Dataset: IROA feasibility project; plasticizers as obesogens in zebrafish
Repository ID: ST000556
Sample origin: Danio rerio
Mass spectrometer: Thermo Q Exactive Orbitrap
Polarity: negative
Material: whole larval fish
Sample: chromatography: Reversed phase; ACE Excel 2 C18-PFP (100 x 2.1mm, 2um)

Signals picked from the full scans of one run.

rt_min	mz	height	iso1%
0.84	607.125	2.6e4	-
0.84	260.089	2.0e4	-
0.85	193.035	7.9e4	-
0.85	471.134	2.8e4	-
0.85	198.980	2.7e4	-
0.85	601.137	5.5e4	-
0.85	383.119	4.1e4	-
0.85	244.013	2.5e4	-
0.85	178.977	2.4e4	-
0.85	571.149	2.1e4	-
0.85	402.994	2.0e4	-
0.85	195.999	6.5e4	-
0.85	547.153	5.7e4	27
0.85	386.092	4.5e4	-
0.85	591.135	3.6e4	-
0.85	443.140	2.3e4	-
0.86	639.166	4.4e4	19
0.86	615.142	2.0e4	-
0.86	219.099	2.0e4	-
0.86	661.142	5.6e4	-
0.86	540.142	4.2e4	-
0.86	432.108	2.9e4	-
0.86	429.122	2.6e4	-
0.86	677.106	2.4e4	-
0.86	489.146	1.8e4	-
0.86	541.134	6.2e4	25
0.86	705.137	5.3e4	-
0.86	377.086	4.0e4	-
0.86	425.130	3.0e4	-
0.86	579.176	2.2e4	-
0.86	439.120	1.9e4	-
0.86	267.072	1.8e4	-
0.87	182.013	9.4e4	-
0.87	679.124	2.4e4	-
0.87	621.154	2.3e4	-
0.87	566.158	2.1e4	-
0.87	401.094	3.5e4	-
0.87	505.167	2.4e4	-
0.87	604.171	2.2e4	-
0.87	142.996	1.9e4	-
0.87	246.109	9.4e4	8
0.87	145.062	6.0e4	-
0.87	357.102	5.9e4	11
0.87	455.102	3.6e4	-
0.88	159.077	6.4e4	-
0.88	606.076	1.1e5	23
0.89	233.077	7.8e4	-
0.89	634.230	7.8e4	30
0.89	637.251	4.1e4	33
0.89	304.009	2.6e4	-
0.89	224.963	2.2e4	-
0.89	274.104	2.0e4	-
0.89	112.051	1.8e4	-
0.90	242.039	9.5e4	-
0.90	260.020	9.0e4	-
0.90	160.061	4.1e4	-
0.90	188.021	3.5e4	-
0.90	283.114	3.4e4	-
0.90	343.995	2.8e4	-
0.90	261.073	2.5e4	-
0.90	286.132	2.4e4	-
0.90	328.007	1.9e4	-
0.90	201.068	9.7e4	-
0.90	245.058	4.0e4	-
0.90	166.039	2.2e4	-
0.90	221.031	1.3e5	-
0.90	203.067	3.7e4	-
0.90	263.038	3.2e4	-
0.90	352.088	2.8e4	-
0.90	266.037	1.9e4	-
0.91	203.019	6.1e4	-
0.91	152.044	2.8e4	-
0.91	89.076	1.0e5	-
0.91	101.007	1.9e4	-
0.92	134.990	4.1e4	-
0.92	178.977	2.9e4	-
0.92	210.972	2.7e4	-
0.92	208.917	2.1e4	-
0.92	277.042	2.6e4	-
0.92	203.983	2.5e4	-
0.92	260.088	2.1e4	-
0.93	131.998	2.1e4	-
0.93	189.088	4.3e4	-
0.93	231.978	3.5e4	-
0.93	187.047	2.8e4	-
0.93	114.984	2.3e4	-
0.93	162.041	2.2e4	-
0.93	232.974	1.3e5	-
0.93	132.030	1.0e5	-
0.93	711.222	1.0e5	33
0.94	89.010	1.1e5	-
0.94	755.206	8.8e4	36
0.94	194.056	3.5e4	-
0.95	88.965	1.3e5	-
0.95	226.996	5.6e4	-
0.95	278.980	4.3e4	-
0.95	173.009	2.7e4	-
0.95	248.960	2.6e4	-
0.95	100.988	5.0e4	-
0.95	129.019	2.2e4	-
0.96	281.015	5.1e4	-
0.96	206.103	2.3e4	-
0.96	89.010	1.2e5	-
0.96	284.918	3.1e4	-
0.96	98.949	3.3e4	-
0.96	173.093	2.9e4	-
0.97	182.057	3.5e4	-
0.97	176.961	2.4e4	-
0.97	211.981	1.9e4	-
0.97	136.932	1.9e4	-
0.97	89.075	1.2e5	-
0.97	170.942	3.0e4	-
0.97	88.901	6.8e4	-
0.97	217.082	4.7e4	-
0.97	175.959	3.9e4	-
0.97	298.916	2.9e4	-
0.97	315.066	2.0e4	-
0.98	121.030	2.2e4	-
0.98	371.102	1.9e4	-
0.98	127.999	1.8e4	-
0.98	665.215	8.5e4	37
0.98	112.004	2.3e4	-
0.99	348.092	2.8e4	-
0.99	370.098	1.3e5	-
0.99	152.978	3.4e4	-
0.99	119.035	2.0e4	-
1.00	100.988	5.5e4	-
1.00	135.971	1.1e5	-
1.01	131.998	1.9e4	-
1.01	158.979	4.4e4	-
1.01	115.015	3.9e4	-
1.02	88.965	1.3e5	-
1.02	291.023	3.4e4	-
1.02	158.020	3.3e4	-
1.02	247.093	3.8e4	-
1.02	304.914	3.2e4	-
1.02	259.876	2.5e4	-
1.02	224.963	2.3e4	-
1.02	269.123	2.1e4	-
1.02	134.990	2.0e4	-
1.03	201.027	4.0e4	-
1.03	175.025	2.3e4	-
1.03	89.010	1.3e5	-
1.03	322.044	4.3e4	-
1.03	173.093	3.7e4	-
1.03	274.104	3.0e4	-
1.03	166.924	2.4e4	-
1.03	104.953	2.2e4	-
1.03	144.976	1.8e4	-
1.04	78.958	2.5e4	-
1.04	222.936	2.4e4	-
1.04	196.941	2.0e4	-
1.04	519.157	2.5e4	-
1.05	160.842	2.5e4	-
1.05	563.147	2.3e4	-
1.05	244.992	7.2e4	-
1.05	115.004	1.3e5	-
1.05	102.020	6.1e4	-
1.05	216.967	3.0e4	-
1.05	162.839	2.6e4	-
1.06	334.920	5.7e4	-
1.06	88.901	5.4e4	-
1.06	256.955	3.8e4	-
1.06	201.001	3.4e4	-
1.07	156.962	2.0e4	-
1.07	214.058	2.6e4	-
1.07	259.876	2.4e4	-
1.07	188.913	5.9e4	-
1.07	146.046	5.7e4	-
1.07	530.881	2.0e4	-
1.08	222.947	2.9e4	-
1.08	219.893	1.8e4	-
1.08	111.973	2.0e4	-
1.09	88.899	7.3e4	-
1.09	286.067	4.8e4	-
1.09	264.060	2.3e4	-
1.09	247.045	2.1e4	-
1.09	293.051	6.3e4	-
1.09	191.020	4.1e4	-
1.09	374.912	2.3e4	-
1.09	163.025	2.0e4	-
1.10	315.034	9.9e4	-
1.10	185.045	2.0e4	-
1.10	171.030	6.3e4	-
1.10	333.013	5.1e4	-
1.10	429.100	2.8e4	-
1.10	188.033	2.7e4	-
1.10	99.008	2.5e4	-
1.10	377.003	2.1e4	-
1.10	201.040	1.9e4	-
1.10	339.030	3.0e4	-
1.10	189.040	2.5e4	-
1.10	140.986	1.9e4	-
1.11	89.075	1.0e5	-
1.11	92.007	6.2e4	-
1.11	301.037	4.5e4	-
1.11	176.961	2.2e4	-
1.11	190.000	1.8e4	-
1.11	261.015	2.3e4	-
1.12	116.071	1.0e5	-
1.12	184.059	4.0e4	-
1.12	246.030	5.4e4	-
1.12	283.070	3.9e4	-
1.12	221.941	2.5e4	-
1.13	88.901	6.7e4	-
1.13	93.008	3.0e4	-
1.13	144.975	2.1e4	-
1.14	173.056	5.7e4	-
1.14	94.980	4.5e4	-
1.14	159.004	3.0e4	-
1.14	148.954	3.5e4	-
1.15	103.003	9.0e4	-
1.15	112.999	8.7e4	-
1.15	115.015	2.9e4	-
1.15	155.010	9.7e4	-
1.15	827.265	6.0e4	34
1.15	172.970	2.7e4	-
1.15	917.266	3.0e4	53
1.15	208.946	2.1e4	-
1.15	203.067	1.9e4	-
1.16	111.020	5.0e4	-
1.16	176.028	4.8e4	-
1.16	246.944	2.1e4	-
1.16	265.020	2.0e4	-
1.17	117.019	2.9e4	-
1.17	80.981	2.6e4	-
1.17	231.978	2.6e4	-
1.17	312.895	2.5e4	-
1.17	146.973	2.1e4	-
1.17	160.025	1.9e4	-
1.18	116.035	2.5e4	-
1.18	258.157	2.4e4	-
1.19	89.076	4.3e4	-
1.19	98.024	3.1e4	-
1.19	112.004	2.5e4	-
1.19	140.986	2.1e4	-
1.19	222.936	1.9e4	-
1.20	100.988	5.4e4	-
1.20	162.839	2.6e4	-
1.20	158.015	2.3e4	-
1.20	188.949	2.4e4	-
1.21	186.045	3.4e4	-
1.21	242.114	2.3e4	-
1.21	160.842	2.3e4	-
1.21	203.104	1.1e5	-
1.21	173.093	9.7e4	-
1.21	262.972	7.3e4	-
1.21	146.983	6.9e4	-
1.21	263.008	6.0e4	-
1.21	306.049	4.8e4	-
1.21	306.962	4.4e4	-
1.21	196.957	2.9e4	-
1.21	148.980	2.4e4	-
1.21	208.983	1.9e4	-
1.22	187.042	1.4e5	-
1.22	129.017	8.6e4	-
1.22	133.014	7.4e4	-
1.22	286.969	3.5e4	-
1.22	115.021	2.5e4	-
1.22	400.219	2.0e4	-
1.22	225.000	3.4e4	-
1.22	210.972	2.2e4	-
1.22	119.035	9.1e4	-
1.22	174.002	2.9e4	-
1.22	390.163	2.2e4	-
1.22	290.948	2.1e4	-
1.24	149.009	2.5e4	-
1.24	145.014	2.4e4	-
1.25	187.108	4.6e4	-
1.26	89.075	6.0e4	-
1.26	115.999	3.1e4	-
1.26	130.014	7.6e4	-
1.26	146.010	2.5e4	-
1.26	217.035	2.3e4	-
1.27	325.041	3.4e4	-
1.27	99.020	2.1e4	-
1.27	88.965	1.3e5	-
1.27	84.009	6.7e4	-
1.27	298.916	3.3e4	-
1.27	185.009	2.4e4	-
1.27	211.981	2.5e4	-
1.27	127.999	2.1e4	-
1.29	242.114	3.4e4	-
1.29	198.894	2.3e4	-
1.29	101.007	2.2e4	-
1.29	113.035	2.0e4	-
1.29	100.988	6.0e4	-
1.29	129.030	2.0e4	-
1.30	89.076	5.8e4	-
1.30	306.050	7.3e4	-
1.31	178.977	2.9e4	-
1.31	396.045	2.3e4	-
1.32	89.075	1.4e5	-
1.32	176.961	2.4e4	-
1.32	242.943	9.7e4	-
1.32	308.915	2.1e4	-
1.33	88.899	1.2e5	-
1.33	92.025	2.6e4	-
1.33	100.988	4.8e4	-
1.33	166.924	2.5e4	-
1.33	111.973	2.1e4	-
1.33	84.009	5.5e4	-
1.34	88.966	1.2e5	-
1.34	146.009	2.1e4	-
1.36	111.020	6.0e4	-
1.36	328.907	2.1e4	-
1.37	100.988	5.1e4	-
1.37	290.948	2.0e4	-
1.37	180.999	2.0e4	-
1.38	100.988	5.4e4	-
1.38	304.914	3.4e4	-
1.38	82.946	2.3e4	-
1.39	144.976	2.1e4	-
1.39	84.943	1.9e4	-
1.39	126.936	9.8e4	-
1.39	89.076	9.1e4	-
1.39	88.901	7.1e4	-
1.39	128.933	6.8e4	-
1.40	100.988	4.7e4	-
1.40	184.970	2.2e4	-
1.40	178.958	2.1e4	-
1.41	89.075	1.2e5	-
1.41	127.015	2.0e4	-
1.42	242.028	2.1e4	-
1.42	130.051	2.3e4	-
1.43	286.018	2.9e4	-
1.44	246.944	2.4e4	-
1.45	88.965	1.3e5	-
1.45	134.047	3.9e4	-
1.45	115.015	2.0e4	-
1.46	298.916	3.2e4	-
1.46	331.060	1.8e4	-
1.46	149.034	3.1e4	-
1.46	231.978	2.8e4	-
1.46	208.947	2.4e4	-
1.46	144.923	2.4e4	-
1.47	88.899	1.1e5	-
1.47	196.047	5.5e4	-
1.47	218.029	5.4e4	-
1.47	221.941	2.3e4	-
1.47	280.000	2.1e4	-
1.47	210.972	1.8e4	-
1.48	307.928	4.3e4	-
1.48	149.009	1.9e4	-
1.48	222.936	2.4e4	-
1.48	100.988	6.3e4	-
1.48	152.058	1.9e4	-
1.50	150.962	2.6e4	-
1.50	147.030	2.2e4	-
1.50	144.976	2.2e4	-
1.50	121.030	2.0e4	-
1.51	211.981	2.2e4	-
1.52	219.893	1.9e4	-
1.53	100.985	2.2e4	-
1.53	89.075	1.2e5	-
1.54	88.899	9.7e4	-
1.54	530.880	2.4e4	-
1.55	346.056	3.3e4	-
1.55	100.988	5.0e4	-
1.56	418.904	8.9e4	-
1.56	306.076	4.3e4	-
1.56	221.942	2.6e4	-
1.56	328.907	2.0e4	-
1.56	322.898	4.3e4	-
1.57	144.945	1.9e4	-
1.57	100.988	5.5e4	-
1.58	248.960	3.0e4	-
1.58	310.931	2.0e4	-
1.58	89.009	1.4e5	-
1.58	331.060	2.0e4	-
1.59	123.056	6.0e4	-
1.59	242.078	9.0e4	-
1.59	167.046	2.6e4	-
1.59	198.894	2.0e4	-
1.60	88.965	1.3e5	-
1.60	288.083	6.6e4	-
1.60	424.921	4.3e4	-
1.60	78.958	2.7e4	-
1.60	140.986	1.9e4	-
1.63	178.949	2.5e4	-
1.63	115.004	3.7e4	-
1.63	104.953	2.3e4	-
1.63	340.936	1.9e4	-
1.64	268.953	2.5e4	-
1.64	208.917	2.3e4	-
1.64	144.976	2.0e4	-
1.64	88.899	5.8e4	-
1.64	100.988	5.8e4	-
1.65	88.901	1.0e5	-
1.65	115.015	2.3e4	-
1.65	322.044	3.2e4	-
1.65	202.970	2.9e4	-
1.66	312.942	1.4e5	11
1.66	116.035	3.9e4	-
1.66	160.918	1.9e4	-
1.67	100.988	6.1e4	-
1.68	89.075	1.1e5	-
1.68	170.942	3.1e4	-
1.68	224.963	2.7e4	-
1.70	530.880	2.5e4	-
